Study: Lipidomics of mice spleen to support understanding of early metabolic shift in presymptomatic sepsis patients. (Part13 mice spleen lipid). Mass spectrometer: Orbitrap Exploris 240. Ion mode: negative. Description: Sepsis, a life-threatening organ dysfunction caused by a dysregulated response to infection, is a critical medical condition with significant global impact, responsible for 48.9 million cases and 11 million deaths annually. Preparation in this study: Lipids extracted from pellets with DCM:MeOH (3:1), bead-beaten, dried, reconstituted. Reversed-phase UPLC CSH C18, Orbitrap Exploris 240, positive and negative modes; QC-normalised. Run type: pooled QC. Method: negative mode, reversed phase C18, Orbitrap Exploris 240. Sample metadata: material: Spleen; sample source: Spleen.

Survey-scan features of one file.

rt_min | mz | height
0.65 | 230.957 | 4.3e5
0.65 | 355.047 | 3.3e5
0.66 | 535.996 | 1.9e6
0.66 | 384.000 | 1.2e6
0.66 | 224.027 | 1.1e6
0.66 | 225.025 | 7.1e5
0.66 | 242.943 | 6.8e5
0.66 | 375.932 | 6.8e5
0.66 | 219.060 | 3.8e5
0.66 | 507.043 | 3.1e5
0.67 | 319.080 | 8.4e5
0.67 | 301.931 | 3.8e5
0.68 | 299.935 | 1.0e6
0.68 | 329.927 | 6.3e5
0.69 | 610.015 | 6.9e5
0.69 | 289.906 | 3.5e5
0.70 | 490.993 | 6.8e5
0.70 | 534.018 | 3.7e5
0.71 | 300.963 | 1.7e6
0.71 | 426.952 | 4.1e5
0.71 | 401.950 | 3.6e5
0.71 | 407.939 | 3.3e5
0.71 | 267.002 | 3.3e5
0.71 | 411.979 | 3.2e5
0.72 | 684.034 | 2.0e6
0.72 | 323.970 | 6.3e5
0.72 | 461.019 | 4.2e5
0.72 | 325.968 | 3.6e5
0.72 | 687.014 | 3.2e5
0.74 | 299.043 | 2.7e6
0.74 | 433.006 | 6.9e5
0.74 | 300.043 | 5.2e5
0.74 | 686.013 | 4.2e5
0.74 | 209.155 | 4.2e5
0.75 | 202.079 | 2.9e6
0.75 | 315.058 | 2.3e6
0.75 | 317.037 | 1.2e6
0.75 | 351.034 | 1.1e6
0.75 | 203.087 | 8.7e5
0.75 | 420.250 | 6.9e5
0.75 | 429.050 | 5.3e5
0.75 | 374.245 | 4.6e5
0.75 | 440.888 | 4.5e5
0.75 | 328.955 | 4.2e5
0.75 | 361.063 | 4.2e5
0.75 | 374.045 | 4.0e5
0.75 | 335.117 | 3.9e5
0.75 | 353.013 | 3.6e5
0.75 | 253.145 | 3.6e5
0.75 | 203.074 | 3.5e5
0.75 | 487.112 | 3.5e5
0.75 | 397.002 | 3.3e5
0.76 | 224.027 | 2.0e6
0.76 | 226.007 | 2.0e6
0.76 | 227.004 | 1.6e6
0.76 | 357.013 | 1.2e6
0.76 | 433.964 | 9.3e5
0.76 | 381.987 | 7.2e5
0.76 | 327.034 | 7.1e5
0.76 | 240.059 | 6.9e5
0.76 | 405.011 | 5.8e5
0.76 | 241.056 | 4.8e5
0.76 | 339.056 | 4.1e5
0.76 | 338.984 | 4.0e5
0.76 | 322.982 | 3.7e5
0.76 | 339.074 | 3.5e5
0.76 | 538.062 | 3.3e5
0.76 | 447.062 | 3.0e5
0.77 | 608.036 | 2.9e6
0.77 | 449.951 | 1.9e6
0.77 | 503.084 | 1.6e6
0.77 | 459.980 | 1.2e6
0.77 | 375.024 | 9.9e5
0.77 | 321.982 | 9.8e5
0.77 | 423.935 | 6.1e5
0.77 | 399.035 | 4.6e5
0.77 | 329.030 | 3.8e5
0.78 | 530.042 | 7.6e5
0.78 | 265.148 | 7.2e5
0.78 | 371.958 | 7.0e5
0.78 | 439.922 | 6.9e5
0.78 | 686.033 | 5.8e5
0.78 | 367.918 | 5.5e5
0.78 | 396.959 | 5.2e5
0.78 | 744.000 | 4.0e5
0.78 | 377.947 | 4.0e5
0.78 | 517.986 | 3.8e5
0.78 | 371.041 | 3.1e5
0.78 | 553.963 | 3.0e5
0.78 | 563.991 | 3.0e5
0.79 | 363.924 | 2.6e6
0.79 | 461.019 | 1.1e6
0.79 | 301.006 | 1.1e6
0.79 | 668.002 | 5.2e5
0.79 | 479.943 | 5.0e5
0.80 | 568.014 | 1.5e6
0.80 | 549.090 | 1.3e6
0.80 | 297.153 | 7.3e5
0.80 | 505.047 | 6.5e5
0.80 | 576.042 | 4.6e5
0.80 | 758.052 | 3.6e5
0.81 | 444.988 | 7.3e5
0.81 | 654.041 | 5.4e5
0.81 | 463.912 | 5.3e5
0.82 | 285.065 | 2.5e6
0.82 | 419.959 | 2.5e6
0.82 | 409.930 | 2.4e6
0.82 | 373.040 | 2.2e6
0.82 | 818.110 | 2.1e6
0.82 | 603.991 | 1.2e6
0.82 | 283.066 | 1.1e6
0.82 | 399.901 | 8.7e5
0.82 | 451.016 | 7.8e5
0.82 | 612.023 | 7.1e5
0.82 | 565.012 | 5.9e5
0.82 | 367.987 | 4.6e5
0.82 | 401.993 | 4.5e5
0.82 | 389.076 | 4.1e5
0.82 | 653.101 | 4.0e5
0.82 | 286.065 | 3.9e5
0.82 | 413.924 | 3.9e5
0.82 | 583.936 | 3.6e5
0.82 | 293.087 | 3.4e5
0.82 | 674.030 | 3.3e5
0.82 | 282.070 | 3.0e5
0.83 | 487.993 | 3.2e6
0.83 | 682.054 | 1.6e6
0.83 | 429.987 | 1.2e6
0.83 | 415.086 | 6.7e5
0.83 | 391.963 | 4.8e5
0.83 | 469.941 | 4.4e5
0.83 | 500.971 | 3.5e5
0.83 | 417.046 | 3.5e5
0.83 | 623.053 | 3.2e5
0.83 | 403.895 | 3.1e5
0.83 | 444.040 | 3.0e5
0.84 | 540.115 | 9.2e5
0.84 | 530.086 | 8.5e5
0.84 | 638.009 | 5.1e5
0.84 | 532.083 | 4.1e5
0.86 | 461.000 | 1.2e6
0.86 | 317.101 | 1.1e6
0.86 | 655.062 | 1.0e6
0.86 | 414.995 | 9.5e5
0.86 | 495.048 | 8.7e5
0.86 | 673.987 | 5.3e5
0.86 | 336.025 | 4.9e5
0.86 | 325.996 | 4.6e5
0.86 | 345.032 | 4.3e5
0.86 | 627.981 | 3.6e5
0.86 | 609.057 | 3.5e5
0.86 | 423.891 | 3.2e5
0.87 | 309.174 | 3.3e5
0.88 | 300.026 | 1.9e6
0.88 | 311.169 | 1.5e6
0.88 | 623.109 | 1.4e6
0.88 | 642.033 | 1.2e6
0.88 | 644.031 | 8.2e5
0.88 | 568.128 | 5.9e5
0.88 | 425.053 | 4.4e5
0.89 | 313.078 | 3.0e6
0.89 | 388.155 | 1.6e6
0.89 | 756.073 | 1.4e6
0.89 | 301.023 | 1.2e6
0.89 | 507.983 | 9.0e5
0.89 | 470.978 | 8.5e5
0.89 | 651.122 | 8.5e5
0.89 | 396.001 | 7.5e5
0.89 | 497.954 | 7.3e5
0.89 | 473.054 | 6.3e5
0.89 | 592.005 | 6.0e5
0.89 | 298.047 | 5.5e5
0.89 | 606.057 | 5.4e5
0.89 | 460.949 | 5.1e5
0.89 | 697.127 | 4.9e5
0.89 | 479.029 | 4.4e5
0.89 | 503.069 | 4.0e5
0.89 | 499.951 | 3.4e5
0.89 | 433.043 | 3.1e5
0.89 | 445.060 | 3.1e5
0.89 | 816.040 | 3.0e5
0.90 | 441.937 | 1.1e6
0.90 | 451.966 | 1.0e6
0.90 | 445.976 | 9.3e5
0.90 | 456.005 | 7.9e5
0.90 | 678.080 | 5.8e5
0.90 | 716.052 | 4.8e5
0.90 | 740.042 | 4.5e5
0.90 | 472.055 | 3.4e5
0.91 | 525.988 | 3.0e5
0.92 | 415.032 | 2.5e6
0.92 | 209.013 | 1.5e6
0.92 | 666.060 | 1.1e6
0.92 | 423.927 | 5.4e5
0.93 | 433.956 | 1.5e6
0.93 | 443.985 | 6.2e5
0.95 | 210.950 | 4.7e5
0.95 | 473.074 | 4.5e5
0.97 | 325.184 | 1.0e6
0.97 | 225.025 | 4.7e5
0.99 | 537.931 | 6.5e5
0.99 | 224.027 | 6.4e5
0.99 | 547.960 | 4.5e5
0.99 | 256.955 | 4.4e5
1.00 | 507.939 | 3.3e6
1.00 | 551.983 | 2.2e6
1.00 | 612.330 | 1.6e6
1.00 | 517.967 | 1.4e6
1.00 | 501.099 | 3.4e5
1.01 | 740.042 | 1.7e6
1.01 | 497.910 | 1.2e6
1.01 | 519.006 | 7.5e5
1.01 | 651.122 | 7.3e5
1.01 | 501.905 | 3.4e5
1.02 | 359.084 | 2.4e6
1.02 | 533.059 | 1.8e6
1.02 | 562.012 | 1.8e6
1.02 | 716.052 | 1.2e6
1.02 | 683.074 | 9.8e5
1.02 | 349.055 | 5.4e5
1.02 | 538.315 | 4.6e5
1.02 | 401.052 | 4.4e5
1.03 | 565.012 | 1.0e6
1.03 | 575.905 | 3.6e5
1.04 | 524.278 | 3.0e6
1.04 | 816.041 | 1.0e6
1.04 | 792.049 | 6.4e5
1.04 | 475.053 | 6.0e5
1.04 | 794.047 | 5.3e5
1.04 | 579.064 | 3.3e5
1.05 | 533.998 | 1.8e6
1.05 | 892.039 | 8.8e5
1.05 | 906.090 | 8.7e5
1.05 | 517.935 | 8.6e5
1.05 | 495.048 | 6.4e5
1.05 | 555.027 | 4.6e5
1.05 | 754.092 | 4.0e5
1.05 | 527.965 | 4.0e5
1.05 | 656.317 | 3.9e5
1.05 | 343.227 | 3.4e5
1.05 | 718.288 | 3.2e5
1.05 | 295.228 | 3.1e5
1.05 | 878.078 | 3.1e5
1.06 | 449.043 | 3.1e6
1.06 | 599.060 | 2.8e6
1.06 | 521.082 | 1.9e6
1.06 | 203.087 | 1.8e6
1.06 | 393.070 | 1.7e6
1.06 | 345.032 | 1.6e6
1.06 | 317.037 | 1.6e6
1.06 | 671.099 | 1.5e6
1.06 | 375.025 | 1.1e6
1.06 | 439.076 | 1.1e6
1.06 | 431.032 | 9.5e5
1.06 | 452.072 | 8.7e5
1.06 | 203.074 | 6.8e5
1.06 | 849.124 | 6.5e5
1.06 | 445.085 | 5.5e5
1.06 | 357.014 | 4.9e5
1.06 | 787.145 | 4.6e5
1.06 | 876.080 | 4.0e5
1.06 | 447.063 | 3.6e5
1.06 | 201.071 | 3.4e5
1.07 | 801.139 | 1.4e6
1.07 | 477.050 | 6.6e5
1.07 | 785.167 | 6.5e5
1.07 | 632.318 | 4.6e5
1.07 | 479.047 | 4.5e5
1.07 | 471.020 | 3.9e5
1.07 | 891.057 | 3.8e5
1.08 | 552.273 | 1.1e6
1.08 | 784.993 | 4.9e5
1.08 | 614.346 | 4.4e5
1.08 | 475.071 | 4.4e5
1.08 | 387.097 | 3.5e5
1.08 | 487.021 | 3.0e5
1.10 | 845.164 | 1.3e6
1.10 | 864.090 | 1.2e6
1.10 | 470.020 | 7.6e5
1.10 | 553.048 | 6.9e5
1.10 | 826.118 | 5.9e5
1.10 | 221.155 | 3.7e5
1.10 | 516.025 | 3.4e5
1.10 | 568.265 | 3.4e5
1.10 | 423.073 | 3.3e5
1.10 | 477.068 | 3.2e5
1.11 | 319.228 | 1.6e6
1.11 | 582.002 | 1.1e6
1.11 | 571.973 | 1.0e6
1.11 | 814.061 | 9.9e5
1.11 | 339.200 | 6.1e5
1.11 | 547.073 | 5.8e5
1.11 | 491.012 | 3.2e5
1.11 | 517.968 | 3.2e5
1.12 | 535.019 | 2.1e6
1.12 | 519.995 | 7.9e5
1.12 | 530.024 | 7.0e5
1.12 | 860.066 | 6.7e5
1.12 | 850.038 | 6.6e5
1.12 | 861.066 | 6.2e5
1.12 | 544.997 | 5.8e5
1.12 | 534.969 | 3.6e5
1.13 | 515.957 | 9.2e5
1.13 | 476.278 | 6.8e5
1.13 | 526.293 | 5.6e5
1.13 | 543.915 | 3.4e5
1.13 | 497.909 | 3.0e5
1.14 | 551.983 | 2.1e6
1.14 | 562.012 | 1.7e6
1.15 | 533.059 | 2.3e6
1.15 | 528.273 | 2.1e6
1.15 | 535.057 | 6.0e5
1.17 | 609.038 | 2.5e6
1.17 | 617.934 | 6.0e5
1.17 | 627.963 | 3.9e5
1.18 | 534.059 | 9.2e5
1.18 | 590.346 | 5.2e5
1.19 | 551.051 | 6.0e5
1.20 | 581.958 | 1.3e6
1.20 | 591.986 | 7.8e5
1.22 | 297.047 | 1.7e6
1.22 | 235.926 | 4.1e5
1.22 | 298.047 | 3.8e5
1.22 | 215.868 | 3.3e5
1.23 | 593.024 | 3.1e5
1.24 | 626.002 | 1.6e6
1.24 | 607.077 | 1.4e6
1.24 | 636.031 | 1.2e6
1.26 | 489.050 | 3.1e6
1.26 | 497.946 | 9.1e5
1.26 | 210.950 | 7.0e5
1.26 | 283.031 | 6.3e5
1.27 | 507.975 | 2.2e6
1.27 | 518.004 | 1.0e6
1.27 | 571.929 | 7.3e5
1.28 | 564.034 | 6.3e5
1.29 | 256.955 | 6.1e5
1.29 | 219.845 | 5.0e5
1.29 | 221.842 | 3.5e5
1.29 | 221.025 | 3.1e5
1.30 | 206.973 | 2.8e6
1.30 | 473.282 | 8.1e5
1.30 | 547.093 | 3.2e5
1.31 | 616.362 | 4.3e5
1.33 | 593.024 | 3.2e5
1.34 | 566.346 | 1.9e6
1.34 | 610.966 | 3.3e5
1.35 | 927.198 | 1.4e6
1.35 | 591.955 | 1.1e6
1.35 | 526.090 | 1.0e6
1.35 | 376.042 | 9.4e5
1.35 | 551.069 | 8.0e5
1.35 | 598.989 | 6.5e5
1.35 | 549.988 | 5.3e5
1.35 | 951.155 | 4.5e5
1.35 | 819.181 | 4.5e5
1.35 | 507.062 | 4.5e5
1.35 | 818.179 | 4.4e5
1.35 | 417.135 | 3.9e5
1.35 | 653.082 | 3.8e5
1.35 | 489.091 | 3.4e5
1.35 | 466.093 | 3.3e5
1.35 | 1054.125 | 3.2e5
1.36 | 904.110 | 2.0e6
1.36 | 608.318 | 3.6e5
1.36 | 670.288 | 3.1e5
1.37 | 511.962 | 2.3e6
1.37 | 513.959 | 1.8e6
1.37 | 828.113 | 6.4e5
1.38 | 571.929 | 2.2e6
1.38 | 528.309 | 1.0e6
1.38 | 888.079 | 8.8e5
1.38 | 966.078 | 6.3e5
1.38 | 579.962 | 4.0e5
1.38 | 423.074 | 3.4e5
1.39 | 483.041 | 4.1e5
1.40 | 298.046 | 2.2e6
1.40 | 226.007 | 1.3e6
1.40 | 299.043 | 1.2e6
1.40 | 962.098 | 1.1e6
1.40 | 227.004 | 1.0e6
1.40 | 903.131 | 7.8e5
1.40 | 619.016 | 5.4e5
1.40 | 451.058 | 3.4e5
1.41 | 994.202 | 3.3e6
1.41 | 1014.124 | 3.3e6
1.41 | 1013.127 | 2.5e6
1.41 | 627.067 | 1.1e6
1.41 | 656.020 | 1.1e6
1.41 | 621.091 | 8.6e5
1.41 | 974.153 | 7.8e5
1.41 | 604.043 | 5.3e5
1.41 | 549.090 | 4.4e5
1.41 | 1022.146 | 3.5e5
1.41 | 431.032 | 3.3e5
1.42 | 573.390 | 3.1e6
1.42 | 507.121 | 2.3e6
1.42 | 203.087 | 1.8e6
1.42 | 452.278 | 1.6e6
1.42 | 497.093 | 1.3e6
